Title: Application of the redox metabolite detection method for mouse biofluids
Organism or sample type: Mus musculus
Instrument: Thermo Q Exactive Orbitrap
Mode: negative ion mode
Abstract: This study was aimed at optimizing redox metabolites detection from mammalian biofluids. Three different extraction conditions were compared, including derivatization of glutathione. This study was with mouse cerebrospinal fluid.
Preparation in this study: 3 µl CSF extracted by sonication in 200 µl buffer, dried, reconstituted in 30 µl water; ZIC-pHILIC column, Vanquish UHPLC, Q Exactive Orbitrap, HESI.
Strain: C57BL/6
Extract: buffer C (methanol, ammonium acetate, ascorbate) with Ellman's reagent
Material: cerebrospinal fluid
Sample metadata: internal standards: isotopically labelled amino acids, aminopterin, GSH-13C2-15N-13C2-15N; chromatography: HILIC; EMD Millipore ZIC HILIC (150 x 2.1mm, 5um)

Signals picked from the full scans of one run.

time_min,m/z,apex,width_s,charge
2.14,243.992,6.7e4,6,-
2.14,212.012,6.3e4,8,-
2.16,86.000,5.8e4,37,-
2.16,258.921,5.6e4,23,-
2.19,144.111,1.1e5,23,-
2.19,148.953,7.7e4,9,-
2.19,206.950,5.8e4,20,-
2.24,394.965,1.7e5,6,-
2.24,438.991,1.1e5,12,1
2.24,185.987,8.4e4,16,-
2.24,214.018,8.3e4,9,-
2.24,184.020,6.8e4,7,-
2.26,242.176,4.5e5,8,1
2.26,197.996,2.0e5,9,1
2.26,393.981,1.2e5,8,-
2.26,172.958,9.9e4,23,-
2.29,182.010,1.1e5,16,-
2.29,295.898,1.0e5,9,-
2.29,226.181,8.4e4,22,-
2.29,122.968,8.1e4,48,-
2.29,228.932,8.0e4,16,-
2.31,129.092,6.6e5,9,1
2.34,228.160,8.1e4,9,-
2.34,170.028,7.2e4,16,-
2.34,291.920,5.8e4,8,-
2.36,307.960,1.2e5,7,-
2.36,369.952,1.6e5,9,-
2.36,547.953,1.2e5,6,1
2.36,632.972,8.6e4,8,1
2.36,215.111,6.6e4,7,-
2.36,203.922,5.6e4,7,-
2.36,360.240,5.6e4,7,-
2.39,213.974,7.9e4,7,-
2.39,185.028,6.9e4,9,-
2.41,394.965,1.6e5,4,1
2.41,646.988,1.6e5,9,-
2.41,413.954,6.0e5,9,1
2.41,122.003,3.4e5,11,-
2.41,336.996,1.7e5,8,1
2.41,301.974,1.7e5,6,-
2.41,537.963,1.4e5,6,-
2.41,525.963,1.3e5,6,1
2.41,162.014,1.2e5,7,-
2.41,148.987,8.9e4,7,-
2.41,133.012,8.7e4,9,-
2.41,95.014,8.6e4,12,-
2.41,214.959,8.0e4,7,-
2.41,185.969,8.0e4,9,-
2.41,223.980,7.3e4,3,-
2.41,703.999,6.6e4,7,-
2.41,228.013,6.5e4,8,-
2.41,162.993,6.3e4,6,-
2.41,84.009,5.8e4,63,-
2.41,94.006,5.7e4,7,-
2.41,127.076,5.6e4,21,-
2.41,488.011,5.5e4,4,1
2.41,342.988,5.4e4,6,-
2.43,305.010,1.2e5,6,-
2.43,254.013,1.0e5,6,-
2.44,351.003,8.4e5,6,1
2.44,141.983,7.4e5,6,-
2.44,424.991,6.6e5,6,1
2.44,235.492,5.5e5,7,2
2.44,471.992,4.6e5,6,1
2.44,129.056,4.5e5,8,-
2.44,428.002,4.5e5,4,1
2.44,126.996,3.3e5,8,-
2.44,176.035,3.2e5,7,-
2.44,244.497,2.6e5,6,-
2.44,213.497,2.4e5,6,2
2.44,197.012,2.3e5,8,-
2.44,157.087,2.2e5,7,-
2.44,178.010,1.9e5,7,-
2.44,143.980,1.9e5,8,-
2.44,394.993,1.9e5,6,1
2.44,398.004,1.7e5,4,1
2.44,178.984,1.7e5,4,-
2.44,480.976,1.6e5,4,1
2.44,220.493,1.5e5,6,-
2.44,222.502,1.5e5,6,-
2.44,198.498,1.2e5,6,-
2.44,122.025,1.2e5,12,-
2.44,220.019,1.0e5,6,-
2.44,120.004,1.0e5,6,-
2.44,309.101,9.6e4,4,-
2.44,128.993,9.5e4,6,-
2.44,334.000,9.2e4,6,-
2.44,302.990,8.9e4,6,-
2.44,154.087,8.4e4,30,-
2.44,123.008,6.8e4,9,-
2.44,196.011,6.7e4,14,-
2.44,189.002,6.6e4,6,-
2.44,135.045,6.4e4,42,-
2.44,369.964,6.3e4,8,-
2.44,363.999,6.3e4,6,-
2.44,163.077,6.3e4,7,-
2.44,221.999,6.2e4,7,-
2.44,337.011,6.1e4,6,-
2.44,191.005,6.0e4,6,-
2.44,199.009,5.7e4,8,-
2.44,396.997,5.7e4,6,-
2.44,185.118,5.4e4,48,-
2.44,445.947,5.4e4,4,-
2.44,141.092,5.4e4,33,-
2.46,490.881,4.2e5,5,1
2.46,112.986,2.1e5,11,-
2.46,213.964,2.0e5,9,-
2.46,154.963,1.4e5,6,-
2.46,518.980,1.0e5,6,-
2.46,193.992,7.2e4,25,-
2.46,146.025,6.9e4,68,-
2.46,549.950,5.9e4,5,1
2.51,662.982,2.0e5,8,1
2.51,394.965,3.1e5,4,-
2.51,426.955,1.0e5,12,1
2.51,90.971,7.2e4,36,-
2.54,138.020,1.0e6,15,-
2.54,91.022,8.8e5,35,-
2.56,178.984,1.9e5,6,-
2.59,403.963,1.9e5,14,1
2.59,148.988,1.1e5,17,-
2.59,410.961,1.0e5,17,-
2.59,338.995,9.7e4,12,1
2.59,116.960,5.8e4,42,-
2.59,87.009,5.8e4,76,-
2.59,371.067,5.6e4,9,-
2.59,649.936,5.6e4,12,-
2.61,183.995,7.3e5,15,1
2.61,764.974,4.4e5,11,1
2.61,151.040,3.2e5,20,-
2.61,394.965,2.2e5,4,-
2.61,171.012,1.7e5,14,-
2.61,178.999,1.3e5,14,-
2.61,298.943,8.7e4,3,-
2.61,518.959,8.6e4,9,-
2.61,339.987,8.4e4,8,-
2.63,627.955,1.5e5,14,-
2.64,413.942,8.9e5,18,1
2.64,337.991,7.4e5,13,-
2.64,383.986,1.9e5,14,-
2.64,93.035,1.8e5,148,-
2.64,350.009,1.1e5,11,-
2.64,382.006,9.7e4,14,-
2.64,136.017,8.4e4,9,-
2.64,236.048,6.7e4,9,-
2.66,91.022,9.9e5,8,-
2.66,306.019,2.3e5,14,-
2.66,607.966,1.8e5,15,1
2.66,180.034,1.2e5,17,-
2.66,96.977,9.5e4,8,-
2.66,381.961,7.6e4,11,-
2.69,136.994,4.1e5,24,1
2.71,147.020,1.2e6,26,-
2.71,135.971,6.7e5,14,-
2.71,185.003,8.7e4,27,-
2.71,215.956,7.3e4,17,-
2.71,131.071,5.5e4,17,-
2.74,337.980,3.5e5,15,1
2.74,149.000,1.8e5,44,-
2.74,148.988,1.2e5,18,-
2.74,92.022,7.5e4,24,-
2.74,121.998,6.9e4,18,-
2.76,181.992,2.0e5,51,-
2.76,449.970,1.2e5,43,-
2.76,139.994,1.1e5,18,-
2.76,224.986,6.8e4,21,-
2.79,261.937,8.1e5,15,1
2.79,179.000,2.4e5,26,-
2.79,561.970,1.3e5,15,-
2.79,306.965,9.5e4,45,-
2.79,445.926,6.0e4,9,1
2.79,386.959,5.8e4,10,-
2.81,126.012,3.6e5,17,-
2.81,128.009,1.3e5,14,-
2.81,262.975,1.3e5,43,-
2.81,74.991,1.1e5,72,-
2.81,224.986,7.3e4,6,-
2.81,170.991,5.7e4,17,-
2.84,384.963,2.9e5,15,1
2.84,133.994,1.8e5,35,-
2.84,394.966,1.6e5,5,1
2.84,148.988,1.5e5,14,-
2.84,533.992,1.1e5,9,1
2.86,150.990,9.7e5,79,-
2.86,223.986,8.7e5,48,-
2.86,448.966,6.0e5,39,-
2.86,442.933,2.9e5,15,1
2.86,115.040,2.7e5,20,-
2.86,310.003,1.5e5,13,1
2.86,149.994,1.5e5,52,-
2.86,469.957,1.5e5,27,-
2.86,407.002,7.7e4,15,1
2.86,222.971,7.5e4,8,-
2.86,470.948,7.2e4,21,-
2.86,86.000,5.9e4,14,-
2.86,257.982,5.9e4,5,-
2.89,83.014,1.8e5,12,-
2.89,199.961,1.1e5,21,-
2.89,219.969,9.9e4,37,-
2.89,307.960,8.3e4,21,-
2.89,78.011,6.1e4,51,-
2.89,98.025,5.4e4,30,-
2.91,101.061,2.6e5,70,-
2.91,222.993,5.7e4,9,-
2.91,134.047,5.5e4,6,-
2.94,91.022,9.3e5,15,-
2.94,468.954,8.1e5,30,-
2.94,244.946,1.2e5,15,-
2.94,284.957,1.1e5,42,1
2.94,714.928,1.1e5,23,-
2.94,218.985,8.0e4,39,-
2.94,249.150,7.2e4,9,-
2.94,311.915,6.9e4,18,-
2.94,145.051,5.7e4,44,-
2.94,153.992,5.4e4,15,-
2.96,394.966,2.1e5,4,1
2.96,368.966,1.0e5,9,-
2.96,257.982,6.3e4,4,-
2.99,224.978,4.9e5,43,-
2.99,130.932,3.8e5,16,-
2.99,114.937,2.0e5,13,-
2.99,123.902,1.4e5,18,-
2.99,116.935,9.5e4,16,-
2.99,135.003,8.5e4,42,-
2.99,169.985,5.8e4,12,-
2.99,130.017,5.6e4,39,-
3.01,173.018,5.6e4,15,-
3.01,214.833,5.5e4,13,-
3.04,178.984,2.9e5,12,-
3.04,132.930,1.8e5,15,-
3.04,148.988,1.3e5,7,-
3.04,123.009,1.1e5,10,-
3.04,146.927,8.9e4,13,-
3.04,107.934,6.4e4,12,-
3.06,121.030,5.9e5,31,1
3.06,150.986,5.5e5,7,-
3.06,110.991,4.5e5,10,-
3.06,178.978,6.4e4,6,-
3.09,105.936,1.4e5,16,-
3.09,194.869,7.0e4,13,-
3.11,107.992,7.0e5,13,-
3.11,129.020,4.6e5,9,-
3.11,124.994,3.3e5,12,-
3.11,287.998,1.1e5,15,-
3.11,182.976,6.5e4,19,-
3.11,726.868,6.2e4,12,-
3.11,88.041,5.7e4,7,-
3.11,223.799,5.5e4,5,-
3.11,227.072,5.4e4,36,-
3.14,161.990,8.8e5,70,1
3.14,122.003,4.9e5,55,-
3.14,378.990,4.8e5,19,1
3.14,179.001,2.5e5,7,-
3.14,480.893,1.9e5,16,-
3.14,165.997,1.9e5,64,-
3.14,199.983,1.3e5,42,-
3.14,179.057,6.0e4,9,-
3.14,169.088,5.8e4,6,-
3.16,458.877,1.0e5,10,-
3.16,151.964,7.1e5,12,1
3.16,156.959,4.4e5,7,-
3.16,178.984,3.5e5,7,-
3.16,133.995,1.6e5,28,-
3.16,165.993,1.3e5,46,-
3.16,143.072,1.0e5,81,-
3.16,153.975,8.6e4,13,-
3.16,149.991,8.0e4,36,-
3.16,194.988,8.0e4,16,-
3.16,71.014,5.5e4,79,-
3.19,91.022,9.4e5,6,-
3.19,179.989,2.7e5,63,-
3.19,148.988,1.9e5,10,-
3.19,183.984,1.3e5,21,-
3.19,169.985,1.2e5,9,-
3.19,154.015,7.9e4,66,-
3.19,166.985,7.6e4,48,-
3.19,125.036,7.1e4,15,-
3.21,129.020,7.5e5,6,-
3.21,397.001,7.4e5,24,1
3.21,138.986,4.9e5,7,-
3.21,136.005,4.8e5,6,-
3.21,392.988,4.5e5,18,-
3.21,150.002,4.5e5,80,-
3.21,123.009,4.3e5,7,-
3.21,178.985,3.1e5,9,-
3.21,117.056,1.4e5,13,-
3.21,222.971,8.4e4,9,-
3.21,280.238,8.1e4,9,-
3.21,672.913,7.4e4,12,1
3.21,127.077,6.0e4,6,-
3.24,168.967,3.7e5,25,-
3.24,367.982,2.8e5,18,-
3.24,220.020,1.3e5,10,-
3.24,184.980,7.9e4,7,-
3.24,235.122,7.3e4,4,-
3.24,394.983,5.9e4,3,-
3.24,169.009,5.8e4,6,-
3.24,370.932,5.8e4,10,-
3.24,276.990,5.4e4,7,-
3.26,115.077,4.3e5,39,-
3.26,184.952,2.3e5,12,-
3.26,177.998,2.1e5,15,-
3.26,365.996,1.6e5,9,-
3.26,110.025,1.4e5,99,-
3.26,366.001,1.2e5,15,-
3.26,414.922,1.1e5,25,-
3.26,410.991,1.0e5,3,-
3.26,908.844,9.3e4,6,-
3.26,458.944,8.9e4,9,-
3.26,153.960,8.1e4,10,-
3.26,79.019,6.7e4,6,-
3.26,375.942,5.7e4,17,-
3.29,260.924,6.0e5,9,-
3.29,185.961,4.7e5,7,-
3.29,368.976,2.4e5,15,-
3.29,149.001,1.4e5,6,-
3.29,96.978,1.2e5,13,-
3.29,301.997,1.1e5,9,-
3.29,94.996,1.0e5,9,-
3.29,366.007,9.1e4,12,-
3.29,213.187,8.5e4,6,-
3.29,309.176,8.3e4,4,-
3.29,186.114,6.8e4,13,-
3.31,91.023,9.6e5,25,-
3.31,213.515,1.2e5,15,-
3.34,136.995,5.6e5,54,-
3.34,448.922,5.0e5,18,1
3.34,141.956,2.6e5,10,-
3.34,106.996,1.8e5,9,-
3.34,462.903,1.4e5,6,-
3.34,886.862,1.3e5,13,-
3.34,240.998,1.1e5,13,-
3.34,242.005,1.0e5,12,-
3.34,223.981,9.3e4,8,-
3.34,488.914,6.2e4,6,-
3.34,322.991,5.5e4,4,-
3.36,123.009,1.2e6,9,-
3.36,229.955,8.5e5,9,-
3.36,135.972,8.3e5,49,-
3.36,167.995,6.3e5,21,-
3.36,213.013,5.0e5,16,-
3.36,876.874,4.9e5,15,1
3.36,216.934,4.0e5,27,-
3.36,322.982,2.8e5,18,-
3.36,186.005,1.7e5,15,-
3.36,137.008,1.7e5,12,-
3.36,246.990,1.3e5,16,-
3.36,230.995,1.2e5,15,-
3.36,242.222,8.1e4,6,-
3.36,225.187,5.9e4,4,-
3.39,152.000,4.9e5,16,-
3.39,111.995,4.4e5,10,-
3.39,856.888,3.0e5,7,-
3.39,855.894,2.6e5,10,-
3.39,191.021,1.7e5,19,-
3.39,169.015,1.5e5,15,-
3.39,404.932,1.5e5,7,-
3.39,183.955,1.4e5,9,-
3.39,97.984,1.4e5,7,-
3.39,563.919,9.9e4,7,-
3.39,172.015,9.5e4,7,-
3.39,427.172,9.1e4,7,-
3.39,292.949,7.0e4,9,-
3.39,274.956,6.8e4,4,-
3.39,385.948,6.5e4,6,-
3.39,552.938,6.2e4,9,-
3.39,250.147,5.7e4,4,-
3.41,222.978,1.1e5,6,-
3.41,154.956,2.4e5,9,-
3.41,81.976,1.1e5,6,-
3.41,105.976,9.4e4,16,-
3.41,340.206,7.4e4,4,-
3.41,450.918,7.4e4,9,-
3.41,277.985,7.0e4,4,-
3.41,305.215,5.9e4,3,-
3.44,257.972,9.0e5,7,-
3.44,114.969,8.9e5,31,-
3.44,854.893,6.5e5,15,-
3.44,186.965,5.3e5,10,-
3.44,212.966,4.7e5,18,-
3.44,222.991,3.6e5,3,-
3.44,228.207,1.4e5,9,-
3.44,96.978,1.1e5,6,-
3.44,255.244,8.1e4,3,-
3.44,402.972,7.0e4,4,-
3.46,430.931,9.1e5,21,1
3.46,106.737,2.5e5,16,-
3.46,183.068,2.3e5,13,-
3.46,230.964,1.5e5,7,-
3.46,426.710,8.4e4,10,-
3.46,243.991,6.4e4,4,-
3.48,139.964,8.2e5,22,-
3.48,844.904,5.6e5,12,-
3.48,302.969,4.1e5,16,-
3.48,335.949,3.3e5,12,-
3.48,109.988,3.3e5,12,-
3.48,140.972,2.9e5,16,-
3.48,293.954,2.3e5,14,-
3.48,520.967,2.3e5,7,-
3.48,97.000,1.7e5,18,-
